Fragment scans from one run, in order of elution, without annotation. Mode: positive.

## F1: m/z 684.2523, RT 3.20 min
411.153:999 277.155:705 136.075:588 249.158:481 440.220:434 279.098:336 133.062:330 555.244:319 248.090:254 524.243:237 278.155:220 201.141:210 393.143:209 392.183:193 283.171:167 311.169:163 412.151:161 143.050:146 506.226:144 394.126:142 395.199:142 127.083:140

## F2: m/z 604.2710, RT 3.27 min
248.090:999 133.061:663 279.097:631 230.079:570 231.058:570 328.671:400 137.077:375 136.077:355 393.137:320 411.144:310 251.097:279 393.994:234 153.161:227 247.141:224 391.170:224 447.135:224 86.096:221 457.208:218 460.705:218 188.067:215 245.990:208 407.235:208

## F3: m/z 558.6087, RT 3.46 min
188.069:999 205.097:840 264.128:520 159.093:479 206.098:326 544.283:320 146.059:304 552.778:287 189.074:252 553.285:230 406.197:224 479.767:203 422.250:200 291.216:197 420.866:197 530.276:197 283.151:194 132.078:189 551.274:189 326.835:186 353.689:186 136.081:181

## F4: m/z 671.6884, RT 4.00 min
263.137:999 586.295:176 263.172:173 137.079:171 215.102:169 102.054:159 198.124:149 421.160:144 520.751:144 531.755:144 533.177:144 272.168:142 388.086:142 188.116:140 324.170:140 448.221:137 197.180:135 453.946:135 539.115:135 454.959:132 265.140:130 432.259:130

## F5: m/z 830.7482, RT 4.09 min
286.174:999 287.181:219 323.173:124 116.069:109 655.011:102 183.147:101 286.220:101 730.378:90 198.230:86 623.261:80 343.192:77 211.144:76 244.154:73 388.234:73 526.889:73 623.698:71 120.081:70 758.902:70 191.029:69 439.239:69 597.246:69 737.036:69

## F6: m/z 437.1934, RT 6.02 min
437.190:999 95.013:137 123.082:129 225.114:119 238.125:115 375.027:113 120.079:111 186.916:111 204.979:109 256.116:107 215.143:105 337.100:101 407.151:99 435.269:99 363.113:95 387.037:89 407.183:89 303.129:87 321.202:87 335.182:79 341.361:79 168.038:70

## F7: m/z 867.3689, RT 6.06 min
453.168:999 455.179:311 454.172:265 397.129:143 243.976:141 137.065:131 831.338:127 210.013:125 437.187:125 359.074:121 140.899:119 273.093:115 359.029:113 814.845:113 410.966:111 592.867:107 454.212:105 626.277:105 406.192:102 120.081:100 648.423:98 733.214:96

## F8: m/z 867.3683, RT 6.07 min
453.164:999 454.168:304 437.190:195 455.162:106 204.043:82 474.689:74 288.170:73 417.219:73 676.857:73 453.246:72 701.999:70 737.585:67 237.132:66 309.266:66 558.918:66 780.858:66 635.890:65 269.103:62 551.975:62 772.863:62 343.228:61 700.015:61

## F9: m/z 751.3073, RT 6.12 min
437.191:999 438.196:415 439.198:115 322.986:71 184.076:61 437.248:59 509.333:59 159.092:52 253.963:52 286.092:52 388.395:52 227.177:51 355.220:49 399.187:49 136.090:48 364.671:48 537.049:48 490.299:47 595.081:47 634.012:47 295.116:44 499.164:44

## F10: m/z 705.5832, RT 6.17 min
184.073:999 437.189:175 525.849:129 673.712:124 83.085:120 496.702:120 669.282:104 554.908:100 489.916:98 200.119:95 224.012:95 570.208:95 358.107:89 124.999:84 521.881:84 568.993:84 599.035:84 267.124:80 438.195:80 325.180:78 591.982:78 347.136:76

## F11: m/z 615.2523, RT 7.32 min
337.102:999 338.110:175 339.112:133 318.855:110 135.001:98 265.266:94 139.119:87 176.071:85 85.033:84 278.192:84 340.421:80 349.173:80 335.123:77 335.254:77 555.391:77 301.140:74 336.227:71 389.108:71 211.034:70 221.076:70 302.138:68 363.094:68

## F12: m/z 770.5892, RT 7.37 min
184.073:999 546.906:165 256.240:156 125.002:152 201.115:150 396.266:143 264.285:141 712.478:137 463.213:135 111.117:132 184.114:132 164.011:130 633.597:130 712.197:130 329.958:124 337.106:124 176.995:119 120.967:115 293.963:115 519.532:115 185.078:109 727.556:109

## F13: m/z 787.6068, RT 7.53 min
184.074:999 605.550:466 603.538:267 606.552:147 185.076:132 604.532:65 787.599:64 147.987:60 144.992:60 187.139:59 138.059:56 181.150:54 380.060:53 705.417:52 783.634:50 124.999:49 439.918:49 599.492:49 266.251:49 386.897:48 284.249:46 337.281:45

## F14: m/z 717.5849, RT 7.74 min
184.074:999 185.080:252 551.089:198 184.025:149 198.023:138 210.145:136 363.025:132 381.196:132 512.037:130 184.111:126 584.210:126 109.125:122 186.082:114 359.044:114 351.800:105 354.070:105 132.991:103 164.011:103 191.174:99 339.285:99 340.289:97 383.190:97

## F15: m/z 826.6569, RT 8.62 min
184.074:999 187.076:136 352.281:127 626.845:127 86.098:126 711.645:113 774.064:113 756.574:109 305.975:108 712.208:104 272.988:102 756.541:100 823.562:99 99.023:97 389.285:95 211.037:93 647.503:90 171.975:88 179.035:88 296.039:88 309.137:88 551.495:88

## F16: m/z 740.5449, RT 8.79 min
184.073:999 361.269:214 185.079:164 146.987:154 740.545:124 559.478:113 119.091:110 337.281:102 313.972:101 558.360:99 109.108:94 122.056:94 123.119:94 283.291:94 298.905:94 613.616:94 603.541:93 738.538:93 551.489:91 563.222:91 597.474:91 145.997:90

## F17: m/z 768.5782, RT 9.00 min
184.074:999 146.982:150 768.580:123 185.083:101 627.534:86 577.512:85 195.003:75 629.544:63 125.137:62 606.556:62 426.184:60 299.256:54 379.278:54 712.521:53 187.079:52 313.261:52 273.172:51 489.244:51 707.523:50 766.586:50 356.979:49 186.077:48

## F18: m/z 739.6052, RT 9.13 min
381.296:999 184.074:423 382.303:227 185.075:125 361.276:103 337.111:101 385.235:76 537.501:63 383.297:56 736.563:56 184.108:51 683.498:50 682.499:50 403.245:47 186.081:46 287.135:46 696.511:45 164.005:43 362.272:43 242.931:42 264.272:42 83.089:42

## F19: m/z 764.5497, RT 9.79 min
184.073:999 185.077:202 577.523:114 627.536:101 186.080:76 623.512:66 561.518:60 584.508:60 341.309:57 707.501:57 705.477:56 709.512:52 280.278:50 121.101:47 222.177:47 490.000:47 575.503:47 164.005:45 179.980:44 222.909:44 239.238:44 628.534:44

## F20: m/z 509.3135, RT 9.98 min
509.316:999 282.319:236 293.166:222 493.555:218 464.523:215 140.148:204 88.072:197 161.021:190 256.262:190 366.164:190 132.984:186 198.995:183 90.980:179 258.287:172 270.305:172 385.162:172 463.354:172 225.102:168 184.886:165 380.432:161 426.205:154 176.063:150

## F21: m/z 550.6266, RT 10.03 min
550.624:999 106.006:173 270.311:166 484.147:142 147.014:140 158.974:140 132.986:135 235.168:133 169.078:131 176.063:131 297.018:129 548.609:122 80.957:120 223.046:117 294.035:113 345.058:113 117.156:109 226.874:109 284.286:109 80.945:106 242.844:102 265.962:102

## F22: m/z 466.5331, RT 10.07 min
466.535:999 239.135:130 430.265:130 124.935:127 375.220:121 149.019:111 235.177:110 232.999:108 267.085:106 320.255:106 135.004:98 193.081:98 175.038:96 343.066:94 269.074:91 383.147:91 184.893:87 426.221:87 252.877:85 156.814:83 366.126:83 226.946:81

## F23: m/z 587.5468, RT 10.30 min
587.547:999 441.298:190 216.921:123 130.064:87 167.043:85 313.982:81 165.090:80 233.090:79 80.948:78 168.112:77 352.923:71 233.036:70 251.069:66 317.858:66 186.889:63 415.119:63 518.128:63 184.894:59 255.263:59 90.985:58 107.040:57 260.942:57

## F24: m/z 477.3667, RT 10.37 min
149.022:999 149.100:679 166.090:641 151.014:631 271.093:613 337.099:537 363.166:537 95.086:509 433.248:509 184.889:500 270.979:490 361.183:490 474.148:490 474.283:490 156.988:481 244.841:481 430.331:481 310.134:462 346.792:462 421.017:462 435.211:443 217.075:424

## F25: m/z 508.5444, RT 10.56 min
508.542:999 184.888:260 285.299:222 142.943:193 104.009:148 256.267:144 121.099:141 301.195:130 183.060:126 284.289:126 168.040:123 233.029:123 254.283:123 80.954:121 176.079:121 174.017:119 464.518:119 490.545:119 189.012:117 206.899:112 221.928:110 158.977:108

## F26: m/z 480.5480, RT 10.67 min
480.548:999 242.287:296 184.886:264 162.047:154 226.245:151 155.150:145 379.153:136 210.038:134 251.126:134 177.053:132 274.128:119 281.084:119 391.291:119 147.014:117 176.062:117 254.286:110 107.967:108 191.182:108 346.780:108 279.194:106 228.268:99 158.971:97

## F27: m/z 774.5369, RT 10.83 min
184.074:999 164.011:283 111.098:190 216.926:190 200.962:179 195.016:170 771.513:170 120.092:156 203.144:156 95.059:149 772.602:142 120.939:139 135.112:139 770.509:139 131.088:137 89.057:135 699.366:135 237.220:132 261.127:132 474.739:130 158.966:125 205.103:125

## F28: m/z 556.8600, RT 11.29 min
226.951:999 216.926:540 158.965:520 134.018:438 327.202:382 220.920:336 250.179:326 272.141:326 302.999:326 509.401:326 190.019:321 363.882:321 238.923:290 254.271:290 195.967:285 350.954:285 90.993:275 92.980:275 422.969:270 508.540:265 541.190:260 308.805:255

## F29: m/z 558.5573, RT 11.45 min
558.555:999 216.920:411 80.952:217 226.950:163 218.915:159 357.201:145 515.308:136 330.915:132 407.182:130 239.981:126 283.981:126 295.899:122 196.871:120 497.793:120 216.949:116 345.150:116 397.949:116 422.961:116 366.164:114 373.854:114 385.798:114 486.170:114

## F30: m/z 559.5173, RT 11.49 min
559.515:999 226.948:184 360.787:132 105.877:118 270.982:114 232.996:110 304.003:109 463.059:104 153.132:100 262.170:99 196.873:97 148.935:94 190.057:92 218.113:92 270.288:92 357.149:92 437.345:92 403.233:91 90.978:89 158.965:87 357.197:86 132.986:84

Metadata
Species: Homo sapiens
Instrument: maXis
Method: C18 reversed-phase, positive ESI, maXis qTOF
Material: sputum
Dataset: Cross Sectional CF Sputum Samples
Keywords: cystic fibrosis, sputum
